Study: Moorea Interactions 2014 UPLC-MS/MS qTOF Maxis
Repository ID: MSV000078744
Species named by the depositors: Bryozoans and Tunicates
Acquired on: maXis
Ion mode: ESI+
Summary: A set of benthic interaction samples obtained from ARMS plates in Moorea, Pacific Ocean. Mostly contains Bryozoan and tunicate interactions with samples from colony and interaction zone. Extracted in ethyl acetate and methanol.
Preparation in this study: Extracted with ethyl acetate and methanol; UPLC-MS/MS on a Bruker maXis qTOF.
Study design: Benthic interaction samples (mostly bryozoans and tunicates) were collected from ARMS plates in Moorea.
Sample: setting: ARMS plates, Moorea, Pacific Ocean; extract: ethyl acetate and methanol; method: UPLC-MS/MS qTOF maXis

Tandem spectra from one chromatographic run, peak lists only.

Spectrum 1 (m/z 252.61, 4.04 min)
```
51.21=35
73.47=34
92.67=30
156.75=36
183.18=28
188.76=28
194.68=28
198.65=57
200.68=28
209.63=32
216.62=32
234.62=100
252.60=33
252.61=45
```

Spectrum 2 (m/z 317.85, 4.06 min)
```
130.83=58
142.89=57
160.84=61
162.71=49
165.81=62
168.34=47
186.78=52
204.85=54
232.58=59
243.29=59
247.72=56
255.90=100
258.55=49
299.48=48
```

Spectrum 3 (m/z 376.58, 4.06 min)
```
152.84=46
218.79=54
251.71=53
257.56=55
271.88=56
272.57=46
289.50=46
336.89=55
338.40=55
355.38=59
356.39=48
359.57=100
360.57=69
376.64=61
```

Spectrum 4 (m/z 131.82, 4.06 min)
```
104.92=100
125.31=89
125.57=14
```

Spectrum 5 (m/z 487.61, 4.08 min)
```
85.98=24
204.85=21
299.48=21
314.41=22
335.63=27
368.37=49
384.55=22
409.24=25
428.25=58
430.24=22
459.16=22
469.61=21
469.65=24
487.62=100
```

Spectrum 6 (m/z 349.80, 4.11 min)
```
67.83=37
131.92=60
156.95=35
203.34=33
243.30=36
243.89=100
252.28=35
252.78=33
257.89=37
261.27=41
287.84=62
295.52=38
313.80=40
331.44=43
```

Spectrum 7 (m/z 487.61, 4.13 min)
```
83.29=45
145.85=44
233.72=47
270.76=37
315.00=37
350.38=47
354.41=42
366.34=43
374.30=36
410.26=48
428.24=56
470.62=36
484.10=48
487.62=100
```

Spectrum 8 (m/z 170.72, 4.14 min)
```
69.26=37
92.77=46
106.94=33
107.08=44
121.93=49
124.39=39
131.82=43
134.75=100
143.78=42
144.36=39
147.81=67
152.74=64
164.24=34
170.72=42
```

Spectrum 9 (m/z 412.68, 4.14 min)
```
118.92=86
187.88=77
220.29=76
266.51=100
274.51=70
282.77=76
309.44=71
310.49=84
314.41=81
315.96=89
332.41=67
337.37=70
396.73=71
409.77=70
```

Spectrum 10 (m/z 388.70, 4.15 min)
```
49.48=35
120.93=28
148.82=50
234.56=31
240.67=30
258.70=28
274.51=34
292.54=30
303.23=38
306.56=36
349.38=31
351.37=33
385.77=30
388.70=100
```

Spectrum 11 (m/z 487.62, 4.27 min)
```
300.46=22
328.94=21
352.99=24
368.37=47
372.27=20
381.31=23
388.35=23
410.27=32
413.70=20
428.26=31
450.63=20
483.64=20
484.62=20
487.62=100
```

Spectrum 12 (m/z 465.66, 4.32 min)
```
131.99=31
170.88=41
189.13=29
196.74=30
208.84=33
222.83=39
224.85=46
226.83=33
226.86=40
242.84=38
318.79=56
336.78=100
337.78=56
411.71=74
```

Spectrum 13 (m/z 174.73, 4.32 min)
```
63.00=17
76.47=17
88.23=15
103.17=23
119.75=19
122.78=15
134.75=17
137.26=26
138.74=21
138.77=17
148.13=17
156.75=41
157.74=15
174.73=100
```

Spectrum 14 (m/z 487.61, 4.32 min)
```
150.94=15
182.45=15
212.81=15
302.41=17
392.29=26
395.66=15
409.76=16
412.70=16
418.27=14
430.25=16
458.25=14
469.63=15
485.58=15
487.61=100
```

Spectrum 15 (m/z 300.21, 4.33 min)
```
168.65=57
173.34=51
194.64=45
203.30=59
218.56=48
219.65=49
225.30=55
243.29=100
243.78=46
244.29=53
252.28=98
252.79=58
283.92=57
298.50=76
```

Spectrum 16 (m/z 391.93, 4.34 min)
```
148.81=17
194.21=18
195.21=35
229.69=60
230.69=100
231.19=30
231.69=64
232.19=15
278.49=35
321.49=26
323.49=38
325.48=17
374.40=16
391.94=15
```

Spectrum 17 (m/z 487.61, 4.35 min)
```
238.61=19
257.08=20
332.89=23
341.40=18
350.45=23
358.39=21
366.37=27
367.40=18
393.39=20
410.28=32
428.25=36
429.45=19
470.63=19
487.61=100
```

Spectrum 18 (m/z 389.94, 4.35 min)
```
112.93=15
194.21=31
194.42=16
195.20=35
196.20=19
206.82=17
216.70=17
229.69=60
230.20=26
230.69=100
231.19=25
231.69=27
276.50=19
323.49=51
```

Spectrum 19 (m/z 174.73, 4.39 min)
```
56.73=25
105.92=29
112.21=34
112.90=24
115.81=33
118.77=30
137.75=33
138.76=40
139.76=26
140.76=29
152.74=30
156.74=45
157.74=23
174.73=100
```

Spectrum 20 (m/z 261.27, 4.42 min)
```
130.79=37
134.87=38
145.75=66
163.34=58
192.79=41
194.66=44
194.77=41
196.64=41
204.85=49
215.69=40
229.59=49
244.60=100
253.84=39
254.60=49
```

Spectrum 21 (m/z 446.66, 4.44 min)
```
146.39=16
245.06=16
278.03=17
278.26=15
285.48=19
299.01=16
305.57=15
311.46=16
327.81=18
328.69=21
332.89=16
351.89=16
374.58=17
446.67=100
```

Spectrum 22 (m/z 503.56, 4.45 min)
```
107.99=63
216.28=57
250.63=74
251.67=68
293.66=66
295.77=47
309.19=59
317.25=54
361.43=57
368.60=48
420.24=62
428.25=72
452.17=51
503.56=100
```

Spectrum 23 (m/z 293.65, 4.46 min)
```
65.16=58
104.92=49
140.73=54
160.36=59
172.32=60
175.37=47
176.30=49
180.83=67
181.35=53
190.81=55
194.30=53
198.37=48
227.60=52
276.52=100
```

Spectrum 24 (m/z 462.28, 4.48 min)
```
157.86=50
183.84=43
191.70=45
212.89=57
297.64=46
309.48=41
336.74=51
336.78=76
336.81=43
372.32=46
400.27=66
411.37=45
411.71=100
420.98=48
```

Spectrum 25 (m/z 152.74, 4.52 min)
```
59.62=31
95.89=7
100.81=29
110.82=23
110.89=26
116.77=100
118.79=22
123.83=26
134.75=66
134.98=13
135.87=23
136.75=20
142.72=17
152.74=53
```

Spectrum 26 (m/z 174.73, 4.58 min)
```
84.50=44
88.83=54
96.81=43
115.81=60
118.77=61
133.79=49
134.75=95
138.67=49
138.76=76
142.79=57
146.24=43
156.74=100
158.75=77
174.73=44
```

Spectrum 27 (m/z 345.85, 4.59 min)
```
45.25=48
109.08=47
196.81=54
197.85=44
209.60=49
214.86=59
223.61=51
234.30=49
243.29=100
244.29=55
250.51=54
252.79=51
271.71=42
283.90=71
```

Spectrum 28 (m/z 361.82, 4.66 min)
```
202.76=51
204.85=48
219.58=50
235.25=57
246.02=46
252.75=47
284.04=49
294.56=46
299.86=100
312.93=47
313.46=67
338.98=54
355.36=53
361.82=90
```

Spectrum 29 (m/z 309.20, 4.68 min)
```
98.00=68
174.85=65
188.08=63
190.20=65
204.16=73
212.62=69
223.61=79
240.59=56
245.58=83
252.78=59
260.70=67
272.75=71
288.52=100
295.69=64
```

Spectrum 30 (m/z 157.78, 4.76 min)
```
88.83=53
91.28=13
97.82=24
106.81=54
106.85=56
113.34=38
116.76=34
116.78=41
124.80=56
133.79=100
134.29=54
140.75=42
153.74=29
```

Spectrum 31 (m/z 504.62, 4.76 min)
```
158.80=14
220.10=20
250.27=15
250.74=17
262.75=14
268.67=15
276.67=16
368.49=19
388.33=14
420.25=15
485.57=21
501.12=15
504.55=22
504.63=100
```

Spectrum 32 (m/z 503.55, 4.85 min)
```
224.76=17
235.80=16
249.88=15
262.23=14
284.46=13
299.48=15
354.10=14
379.55=16
380.47=16
444.62=15
446.41=13
480.55=13
485.57=26
503.55=100
```

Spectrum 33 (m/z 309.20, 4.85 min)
```
104.50=36
151.36=36
194.83=40
218.78=39
226.30=38
231.62=37
233.61=57
235.90=40
243.29=100
243.79=37
250.84=36
253.85=38
261.54=51
278.62=47
```

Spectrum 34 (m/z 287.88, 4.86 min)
```
160.81=31
168.69=29
174.36=29
195.14=31
196.33=32
204.32=28
222.34=26
228.59=26
234.62=27
241.91=100
244.59=26
276.69=27
283.78=26
287.88=27
```

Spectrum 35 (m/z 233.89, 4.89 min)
```
120.93=81
121.98=68
128.89=100
175.68=86
183.76=71
185.85=86
195.13=98
200.67=75
201.66=68
203.67=79
216.62=71
216.85=71
224.57=70
231.62=86
```

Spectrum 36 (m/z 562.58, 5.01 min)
```
129.12=13
161.94=16
172.83=14
200.86=17
288.51=16
310.97=14
324.81=16
375.43=14
387.30=13
440.13=19
468.13=15
504.62=13
546.39=14
562.58=100
```

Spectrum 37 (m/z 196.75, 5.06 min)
```
66.36=23
73.86=23
120.78=45
122.78=25
136.79=23
138.76=100
144.74=25
148.33=22
152.81=25
156.74=49
157.74=25
170.72=36
174.73=41
176.73=24
```

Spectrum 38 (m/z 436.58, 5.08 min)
```
160.89=11
211.18=10
258.72=11
291.84=10
300.94=11
321.44=12
326.74=12
332.55=12
332.94=10
352.64=11
378.34=11
391.58=10
436.47=10
436.58=100
```

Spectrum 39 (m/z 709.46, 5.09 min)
```
150.86=34
200.69=29
236.52=32
250.76=44
278.72=33
287.73=33
384.55=31
435.32=31
436.57=100
437.57=50
485.95=35
560.98=31
580.25=34
619.83=29
```

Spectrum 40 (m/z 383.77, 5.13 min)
```
61.57=35
135.93=30
147.90=34
148.80=28
152.91=28
177.87=28
237.27=28
239.59=31
272.50=28
273.47=38
296.45=33
312.76=28
332.41=39
383.76=100
```

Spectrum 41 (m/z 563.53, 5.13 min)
```
96.71=31
125.88=27
146.89=25
170.88=24
183.82=100
230.75=24
257.75=28
288.81=29
337.43=27
433.24=32
545.54=66
560.60=29
561.56=42
563.58=31
```

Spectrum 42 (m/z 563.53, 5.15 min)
```
118.92=28
124.82=32
183.81=100
183.84=26
213.74=26
375.34=28
428.67=29
436.58=30
494.53=29
522.27=28
527.58=31
545.55=39
546.55=39
560.56=51
```

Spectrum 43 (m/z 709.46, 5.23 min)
```
135.89=11
213.43=13
250.72=10
262.76=10
339.80=10
350.27=11
390.47=9
436.58=100
437.58=26
449.97=9
466.62=12
538.97=10
540.08=10
631.17=10
```

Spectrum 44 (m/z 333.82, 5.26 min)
```
116.90=17
119.45=16
131.92=31
132.70=16
170.72=16
192.67=18
211.91=19
234.59=17
241.91=100
242.91=24
255.03=17
269.53=23
285.87=44
286.87=15
```

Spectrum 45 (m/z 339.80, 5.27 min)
```
81.62=12
124.19=12
144.86=10
146.91=9
180.76=8
193.81=11
194.66=8
206.60=10
260.54=11
286.47=8
293.86=9
332.38=9
339.80=100
339.87=10
```

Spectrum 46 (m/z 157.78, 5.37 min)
```
57.83=28
88.83=59
89.96=5
97.82=53
115.81=42
116.77=48
120.77=42
124.80=38
133.79=100
134.75=50
138.77=50
142.88=24
157.73=33
```

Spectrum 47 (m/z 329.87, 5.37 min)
```
96.93=31
99.97=27
105.95=37
109.95=28
112.85=30
137.79=30
154.72=27
194.19=29
267.53=33
270.03=27
285.90=28
298.47=27
311.89=31
329.87=100
```

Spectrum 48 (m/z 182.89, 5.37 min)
```
66.20=33
97.82=44
98.82=30
101.81=27
115.80=38
116.76=34
122.91=36
133.79=100
138.77=33
140.76=26
142.78=33
156.75=31
173.23=46
174.73=27
```

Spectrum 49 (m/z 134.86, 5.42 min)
```
62.14=34
76.08=6
107.31=48
116.77=100
119.91=36
120.93=40
```

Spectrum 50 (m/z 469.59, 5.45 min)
```
52.54=28
124.83=34
125.85=26
164.82=29
183.81=100
184.74=25
186.85=32
251.76=26
271.66=28
277.20=27
294.58=25
337.40=25
347.13=29
406.80=25
```

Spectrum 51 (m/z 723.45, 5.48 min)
```
142.87=9
178.08=9
216.77=10
218.57=9
306.72=9
308.72=10
352.62=9
436.58=100
437.58=23
478.59=9
517.49=9
593.96=9
656.07=10
671.21=9
```

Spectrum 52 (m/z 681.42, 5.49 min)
```
232.73=47
250.71=89
286.71=85
396.72=72
410.71=71
453.51=77
546.53=50
547.54=63
564.53=65
565.53=43
570.37=49
678.51=83
679.51=49
681.41=100
```

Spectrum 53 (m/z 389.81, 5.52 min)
```
115.81=23
120.86=23
184.87=25
231.61=31
251.06=24
255.54=25
283.90=66
297.89=26
327.86=100
335.20=24
350.38=27
360.37=30
369.78=25
389.82=51
```

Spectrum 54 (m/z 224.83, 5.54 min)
```
69.08=36
98.15=55
101.80=34
122.63=37
138.77=35
142.80=34
148.76=42
156.75=41
157.71=48
174.74=38
177.83=34
183.60=39
184.71=100
186.78=43
```

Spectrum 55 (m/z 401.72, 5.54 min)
```
104.92=33
173.83=88
196.85=30
212.86=50
229.81=32
243.92=36
267.76=32
273.51=32
285.80=100
327.85=32
328.63=30
337.86=43
368.34=39
399.83=59
```

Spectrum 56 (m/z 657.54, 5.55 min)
```
107.82=24
114.91=22
116.93=24
118.92=22
148.92=24
242.79=25
243.92=100
367.80=21
436.57=35
452.65=22
538.21=22
564.00=21
655.48=23
657.48=21
```

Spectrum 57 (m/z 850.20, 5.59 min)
```
183.96=16
257.80=20
266.40=14
387.70=14
390.67=13
400.29=19
434.37=18
436.57=100
437.58=19
452.53=13
475.65=14
559.90=22
701.07=16
758.09=14
```

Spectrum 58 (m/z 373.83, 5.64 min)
```
101.95=32
134.89=35
149.86=35
158.88=32
170.72=32
182.80=32
207.80=29
255.53=38
271.91=34
278.71=30
284.65=42
311.88=100
312.89=65
372.29=40
```

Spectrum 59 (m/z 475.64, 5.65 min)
```
111.87=55
123.86=44
176.84=44
188.79=50
223.85=46
226.77=58
278.90=50
330.80=52
368.04=46
404.64=46
407.79=61
411.07=49
416.65=100
473.68=48
```

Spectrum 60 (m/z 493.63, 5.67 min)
```
60.48=22
103.96=23
129.86=23
183.81=100
184.82=23
216.82=23
264.27=23
264.76=22
311.89=24
357.37=32
360.88=26
366.36=23
397.64=22
430.61=22
```

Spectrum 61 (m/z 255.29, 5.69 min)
```
48.47=34
106.84=35
108.95=42
113.87=33
124.98=35
127.83=34
130.81=37
134.89=33
136.89=36
168.81=41
172.89=43
179.75=34
198.64=35
234.61=100
```

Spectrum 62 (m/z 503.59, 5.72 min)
```
63.16=37
103.96=72
122.95=33
146.77=87
194.23=39
245.29=39
250.78=35
296.86=38
317.38=40
376.70=34
394.50=34
436.58=100
437.61=35
444.60=84
```

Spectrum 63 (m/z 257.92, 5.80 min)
```
106.91=50
134.89=68
143.81=47
183.66=58
184.71=49
200.65=49
206.76=47
216.63=53
218.62=47
234.60=67
237.61=48
239.92=50
252.60=51
257.91=100
```

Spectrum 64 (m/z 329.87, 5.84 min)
```
86.58=14
148.32=18
162.72=13
173.83=14
188.20=12
222.62=12
230.59=12
230.61=12
267.92=13
281.50=15
285.90=12
285.95=12
311.89=33
329.87=100
```

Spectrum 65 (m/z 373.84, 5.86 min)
```
133.92=15
155.81=19
193.83=14
201.67=16
260.53=15
267.89=17
285.90=19
301.15=16
311.88=100
311.97=14
336.40=18
356.37=23
371.66=16
373.84=59
```

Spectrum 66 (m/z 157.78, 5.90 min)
```
88.82=43
97.82=39
106.81=31
116.77=57
118.14=36
120.77=32
124.80=36
126.50=13
133.79=100
134.77=42
138.77=32
147.94=5
```

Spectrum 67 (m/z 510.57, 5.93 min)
```
104.96=26
105.96=25
134.85=25
158.89=24
183.81=46
206.81=26
279.25=26
280.84=26
292.24=35
293.06=28
347.55=24
360.06=28
413.22=24
510.57=100
```

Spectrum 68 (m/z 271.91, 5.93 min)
```
72.28=28
104.85=30
118.26=27
119.86=30
119.91=30
134.75=27
138.84=34
154.72=27
157.97=100
166.28=40
216.70=30
220.89=29
233.69=30
269.94=39
```

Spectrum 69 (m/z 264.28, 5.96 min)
```
105.89=40
111.92=37
124.92=36
129.34=100
131.92=38
138.51=44
148.80=41
157.32=38
166.30=36
172.71=40
176.64=39
212.67=69
216.67=35
234.12=36
```

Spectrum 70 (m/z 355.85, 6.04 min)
```
105.64=21
108.95=22
184.87=20
236.79=24
237.30=20
244.72=23
245.52=20
267.06=21
316.16=25
332.44=20
337.86=75
338.87=28
353.84=47
355.85=100
```

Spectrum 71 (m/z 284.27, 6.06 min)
```
103.97=63
104.92=58
130.85=60
138.33=60
141.84=69
149.84=63
166.31=58
172.71=63
183.81=100
192.69=61
244.59=85
262.81=72
264.66=60
275.28=57
```

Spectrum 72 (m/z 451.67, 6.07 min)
```
94.95=33
152.82=51
161.30=25
195.80=100
196.80=35
232.83=23
238.90=34
287.18=25
298.83=22
312.83=86
312.86=22
313.83=40
320.71=32
396.59=23
```

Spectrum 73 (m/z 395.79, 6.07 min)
```
83.71=78
111.93=98
129.34=90
138.88=76
179.81=84
226.69=81
228.84=76
260.84=78
316.72=90
317.70=86
335.84=84
344.89=92
352.67=79
395.79=100
```

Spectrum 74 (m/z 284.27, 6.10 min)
```
113.94=84
172.30=74
197.94=61
220.79=64
238.85=76
245.71=74
253.29=69
253.67=66
257.80=61
260.28=100
269.54=66
277.34=83
280.66=84
283.94=66
```

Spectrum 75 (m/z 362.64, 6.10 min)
```
93.60=41
94.95=49
143.88=46
184.87=40
204.73=67
227.91=48
236.02=40
240.82=50
252.68=47
260.72=46
316.70=59
316.74=40
334.68=100
352.66=58
```

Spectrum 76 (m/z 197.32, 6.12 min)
```
106.84=33
137.88=64
138.76=35
140.76=57
146.87=80
147.87=36
155.86=70
164.85=100
167.84=34
174.73=55
175.73=34
176.54=39
176.72=51
176.83=59
```

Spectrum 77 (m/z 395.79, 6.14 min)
```
100.46=25
118.85=29
157.32=26
169.86=23
172.86=23
205.84=23
206.20=24
237.84=30
250.60=27
262.83=25
297.00=27
335.85=100
379.82=45
395.79=77
```

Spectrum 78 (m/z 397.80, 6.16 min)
```
60.11=20
63.88=20
94.95=17
152.87=16
215.20=16
323.89=19
324.89=16
335.85=67
336.86=22
337.86=100
339.70=16
380.82=23
395.79=49
397.80=70
```

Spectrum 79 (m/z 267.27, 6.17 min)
```
116.35=54
129.34=100
136.87=44
138.33=48
138.84=45
171.69=49
172.71=44
177.80=43
183.82=83
210.68=59
217.37=46
218.67=49
228.75=50
236.76=45
```

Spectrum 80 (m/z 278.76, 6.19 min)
```
116.36=33
120.35=32
121.35=32
129.34=66
154.72=32
157.32=44
163.36=34
163.74=34
165.83=35
166.31=100
175.19=32
238.77=33
262.56=35
276.79=32
```

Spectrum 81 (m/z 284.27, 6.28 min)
```
138.33=75
142.91=79
157.82=70
158.33=80
159.31=78
162.72=83
166.31=70
172.71=78
183.81=100
208.83=82
215.78=74
229.82=76
245.80=83
254.74=79
```

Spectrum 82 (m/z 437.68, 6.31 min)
```
103.96=38
181.80=29
199.40=31
206.22=29
227.75=32
265.91=100
296.75=29
305.67=31
318.63=30
355.81=35
367.41=32
372.66=29
376.66=41
437.68=36
```

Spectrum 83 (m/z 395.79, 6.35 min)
```
95.92=14
103.96=13
112.84=13
175.30=11
200.79=13
235.15=12
267.78=12
276.12=12
286.77=12
352.86=12
356.65=12
378.36=12
392.68=13
395.79=100
```

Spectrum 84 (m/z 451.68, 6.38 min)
```
68.16=35
100.68=34
138.31=40
138.34=33
139.93=34
152.82=43
191.68=45
195.80=100
269.28=43
279.90=65
297.89=46
312.83=93
313.83=53
429.60=43
```

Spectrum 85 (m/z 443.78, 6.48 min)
```
57.73=23
120.93=25
167.31=30
182.87=24
269.29=33
337.87=81
338.87=44
360.11=32
381.83=100
382.83=52
383.84=33
425.80=35
436.58=27
443.78=90
```

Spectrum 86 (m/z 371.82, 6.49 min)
```
51.67=8
117.92=9
121.85=8
181.24=9
213.75=8
251.68=8
277.39=10
297.48=11
311.89=8
323.87=100
324.87=35
325.88=11
365.74=9
371.82=37
```

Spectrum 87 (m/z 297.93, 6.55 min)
```
103.11=32
111.35=36
113.79=33
138.33=61
154.72=60
177.49=35
183.94=46
185.96=64
186.01=39
193.75=33
228.66=41
234.50=40
237.66=33
297.93=100
```

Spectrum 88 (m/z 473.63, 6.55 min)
```
103.96=58
108.91=43
114.87=44
134.81=42
152.81=41
176.74=80
192.86=53
213.75=39
219.86=42
246.72=51
360.35=46
430.64=100
455.73=57
456.69=40
```

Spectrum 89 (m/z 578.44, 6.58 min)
```
109.93=29
184.82=28
192.81=29
253.79=26
300.73=23
388.69=27
393.14=26
428.63=27
498.56=34
534.52=100
535.51=52
536.52=24
551.54=24
574.60=35
```

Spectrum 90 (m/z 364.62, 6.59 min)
```
111.36=52
120.93=44
133.91=56
136.87=52
156.88=50
157.68=49
167.85=44
245.79=49
256.72=57
289.22=47
294.83=46
300.46=47
326.42=47
364.75=100
```

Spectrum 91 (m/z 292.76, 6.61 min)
```
104.93=32
110.89=31
111.36=29
112.84=46
124.88=29
129.34=35
136.74=94
138.34=100
154.72=66
158.33=33
162.72=33
178.82=30
183.22=32
194.83=54
```
